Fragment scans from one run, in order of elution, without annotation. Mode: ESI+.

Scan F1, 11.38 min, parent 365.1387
171.899:55
173.153:74
173.992:49
186.976:46
257.893:56
267.887:53
294.350:55
295.877:122
315.362:53
318.893:49
319.860:58
326.856:53
333.983:77
340.888:58
341.882:85
341.909:46
351.354:72
365.134:999

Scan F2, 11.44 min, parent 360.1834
105.034:163
106.034:68
163.077:999
170.932:104
192.906:64
198.888:87
217.873:82
234.908:57
262.886:179
264.864:61
277.871:52
295.873:99
310.866:54
314.875:238
332.837:66
332.879:92
338.889:68
347.349:80

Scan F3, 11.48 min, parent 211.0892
89.060:72
94.002:64
105.034:764
125.968:60
132.088:70
143.995:43
149.035:70
149.061:999
150.062:214
162.899:49
170.876:47
175.965:51
184.920:66
186.936:43
188.926:171
193.930:140
204.974:72
205.929:64

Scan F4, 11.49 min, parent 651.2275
119.963:41
120.086:41
150.062:49
271.065:40
332.869:40
337.070:131
337.104:999
338.108:122
481.654:63
520.904:40
544.842:38
553.744:40
557.714:52
565.263:40
584.056:65
588.585:40
612.700:43
615.638:40

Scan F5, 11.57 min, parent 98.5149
77.999:188
80.973:137
87.004:928
90.947:112
95.010:122
96.010:999

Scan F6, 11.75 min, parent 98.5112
77.999:179
87.005:723
96.011:999
97.011:136

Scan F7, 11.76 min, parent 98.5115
77.999:100
80.974:103
86.003:121
87.003:999
90.943:64
95.012:107
96.008:731
97.010:278

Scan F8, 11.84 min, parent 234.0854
77.038:157
152.910:119
170.914:194
171.915:186
186.970:298
188.925:350
193.928:626
194.912:142
209.957:171
210.924:209
211.941:850
217.104:164
219.938:239
234.085:999

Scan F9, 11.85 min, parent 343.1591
99.987:40
104.859:34
105.032:435
106.039:40
138.933:50
163.076:999
164.076:172
193.006:39
194.987:34
228.938:35
262.892:34
263.245:63
283.032:74
296.864:48
299.894:55
304.353:43
304.878:34
310.363:37

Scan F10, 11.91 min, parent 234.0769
84.045:206
105.030:293
121.027:135
149.036:151
154.015:143
170.915:325
179.920:198
184.972:190
188.928:388
193.931:333
206.936:151
209.063:254
210.947:182
211.939:999
217.944:166

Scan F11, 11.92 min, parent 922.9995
227.928:133
229.922:173
247.934:563
319.935:177
321.928:357
341.936:117
342.925:143
433.943:96
453.953:193
545.954:167
563.975:103
565.963:362
566.951:103
657.977:163
677.978:685
678.994:121
789.990:999
790.992:211

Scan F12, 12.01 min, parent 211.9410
84.961:63
97.967:34
97.997:38
105.032:328
106.034:91
113.958:29
125.987:74
148.856:37
149.060:999
150.058:31
151.066:49
165.124:31
170.919:38
179.000:32
180.902:38
186.930:37
211.941:129

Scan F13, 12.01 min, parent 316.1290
105.034:159
149.060:999
150.064:137

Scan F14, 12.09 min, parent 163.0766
80.935:96
105.007:96
105.034:706
117.977:66
129.024:93
134.950:72
139.985:75
149.018:54
149.067:69
153.051:87
159.971:63
163.076:999

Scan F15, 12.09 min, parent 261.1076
146.005:58
173.977:55
203.978:46
206.921:46
226.935:61
233.063:52
235.089:52
238.879:55
239.059:70
261.109:999

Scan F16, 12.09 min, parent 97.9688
77.004:267
87.006:999
95.052:247
96.008:228

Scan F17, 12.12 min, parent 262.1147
105.032:294
121.064:470
131.954:323
158.968:279
212.982:352
238.926:294
247.136:411
262.115:999

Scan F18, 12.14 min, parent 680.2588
337.104:908
338.110:58
338.659:48
339.086:63
355.832:58
358.829:50
365.135:999
366.145:231
367.122:60
415.040:50
442.811:103
481.730:60
486.961:55
493.768:83
554.309:48
585.973:48
621.948:75
634.201:48

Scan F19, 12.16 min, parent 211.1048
105.034:299
123.080:47
129.933:49
136.943:55
149.061:999
149.094:42
150.067:220
152.905:44
172.949:61
175.953:51
180.923:57
185.021:45
188.922:49
192.112:45
193.159:45
201.936:53
204.974:70
206.035:40

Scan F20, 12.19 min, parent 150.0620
105.013:122
105.035:999
106.039:111
108.988:88
122.022:130
132.003:96
140.954:100
146.031:107
150.062:777

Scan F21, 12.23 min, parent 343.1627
105.033:327
106.038:26
149.058:47
160.991:22
163.076:999
164.079:129
164.963:31
198.970:30
229.042:23
250.943:24
256.941:28
286.861:34
288.890:31
294.928:24
295.880:28
300.890:25
316.886:35
330.843:23

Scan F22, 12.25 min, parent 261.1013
106.036:676
118.918:558
145.107:793
150.984:911
152.112:823
182.984:676
186.120:823
195.020:823
197.908:588
214.945:705
215.927:705
220.919:500
223.932:999
242.954:911

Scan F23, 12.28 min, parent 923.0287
245.939:151
246.923:160
247.931:337
248.913:118
250.909:138
319.938:259
321.930:300
342.923:128
433.949:147
451.953:151
453.953:217
565.966:384
566.959:118
657.981:116
677.977:547
678.975:121
789.989:999
790.995:197

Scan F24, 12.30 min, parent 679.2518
105.033:157
337.106:714
338.103:110
338.130:83
339.114:72
365.137:999
366.135:247
367.122:61
376.851:61
382.886:61
422.998:58
441.742:65
522.468:76
549.527:83
572.913:63
606.950:63
619.990:70
639.924:72

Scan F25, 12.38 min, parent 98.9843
87.004:193
90.942:50
96.007:120
96.063:38
97.011:92
98.984:999

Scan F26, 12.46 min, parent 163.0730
81.065:47
105.033:429
109.946:38
114.956:62
117.983:95
148.074:62
160.072:67
163.075:999

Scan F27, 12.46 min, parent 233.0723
105.031:324
158.973:253
163.938:309
175.917:239
178.999:296
179.065:408
182.905:324
188.922:309
193.933:338
197.012:296
197.094:338
209.062:999
210.943:267
221.009:253

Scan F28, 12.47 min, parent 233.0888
105.037:999
106.038:413
133.097:500
164.969:465
183.011:672
186.155:413
188.927:586
197.011:379
205.929:568
208.978:465
210.093:448
210.931:413
211.940:638
214.860:448
217.107:431
218.069:672
219.974:638
221.069:448

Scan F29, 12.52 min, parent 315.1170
105.033:137
149.060:999
150.062:129

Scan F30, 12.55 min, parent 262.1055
105.032:625
148.990:625
162.067:583
168.922:354
168.981:770
179.033:437
238.941:999

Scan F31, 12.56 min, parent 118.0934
106.023:999

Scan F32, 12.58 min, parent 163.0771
80.945:64
96.051:74
104.934:87
105.011:168
105.033:989
105.093:64
112.958:64
136.951:54
163.076:999

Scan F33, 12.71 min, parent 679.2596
265.143:40
269.084:33
270.015:36
337.100:364
338.097:107
339.999:33
362.025:34
365.137:999
366.135:130
456.061:58
457.385:52
503.134:34
532.459:34
544.998:40
568.794:51
569.726:40
582.677:34
609.669:47

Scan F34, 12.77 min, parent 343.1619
105.034:374
149.063:52
163.076:999
164.084:121
168.996:52
191.043:59
192.910:42
205.121:34
227.041:37
237.097:52
244.877:42
249.935:47
290.930:37
296.853:49
303.064:69
307.982:40
312.375:42
312.900:40

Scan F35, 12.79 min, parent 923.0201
245.937:77
246.925:62
247.934:105
315.943:58
319.933:89
321.930:111
341.934:65
433.944:147
453.950:95
563.968:61
565.962:199
566.958:74
657.977:114
677.974:431
678.974:62
789.989:597
790.996:98
923.011:999

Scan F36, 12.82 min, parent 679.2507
149.056:56
216.914:89
337.105:842
338.108:164
338.936:75
365.136:999
366.133:279
400.813:54
436.336:89
505.299:84
527.758:61
529.811:54
538.879:75
609.779:87
616.908:72
626.004:56
630.703:56
638.847:80

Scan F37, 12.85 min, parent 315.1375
105.035:112
106.036:22
149.060:999
150.062:123
151.062:32

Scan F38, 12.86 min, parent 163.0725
101.008:118
105.033:410
106.038:67
117.052:73
146.975:76
163.074:999

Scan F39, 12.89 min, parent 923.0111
229.927:55
245.937:54
246.919:54
247.934:161
248.916:54
256.966:75
319.936:62
321.928:94
339.938:49
433.941:53
451.956:54
453.955:66
545.957:49
565.962:124
677.975:342
789.986:466
790.984:67
923.014:999

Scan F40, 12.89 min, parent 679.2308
164.080:45
283.032:44
336.785:59
337.107:473
338.106:122
346.957:44
365.077:63
365.134:999
366.137:186
366.177:54
453.952:61
459.919:52
503.073:66
513.999:40
559.798:57
579.954:52
597.685:45
659.963:49

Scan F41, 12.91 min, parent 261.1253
106.037:456
136.085:456
150.894:999
162.928:391
165.056:456
183.088:521
193.087:543
215.037:716
237.947:543
238.937:434
256.912:434

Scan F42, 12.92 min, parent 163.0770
102.101:61
102.958:61
105.032:533
106.036:97
134.954:76
139.980:64
153.954:85
163.075:999

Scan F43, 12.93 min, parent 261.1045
127.113:743
175.110:461
190.968:640
203.021:564
237.046:743
238.943:743
240.890:999
259.093:538

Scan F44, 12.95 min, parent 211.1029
105.032:314
131.968:31
135.114:47
137.060:40
149.059:999
150.061:172
186.020:43
186.926:57
187.915:41
188.923:32
193.931:56
197.093:34

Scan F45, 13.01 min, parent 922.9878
229.921:135
245.933:133
247.937:357
319.929:123
321.935:260
342.923:88
411.941:103
431.950:173
453.947:313
456.945:163
545.977:92
565.961:448
566.962:89
657.965:147
677.971:567
678.980:151
789.988:999
790.997:180

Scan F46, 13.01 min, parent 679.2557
225.104:45
243.094:32
336.071:50
337.106:425
338.106:65
360.018:60
365.135:999
366.142:290
379.810:60
440.962:35
450.794:45
508.912:32
557.958:45
566.693:39
567.299:37
589.097:34
603.765:42
652.638:42

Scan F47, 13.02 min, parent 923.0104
175.988:87
229.923:100
247.932:202
250.912:57
319.928:87
321.928:152
339.938:62
341.935:72
433.943:95
453.949:84
563.962:56
565.963:292
677.974:415
678.975:80
789.991:518
790.994:133
807.991:68
923.010:999

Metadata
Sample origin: Homo sapiens
Mass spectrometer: maXis
Material: feces
Data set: Danone fermentation study
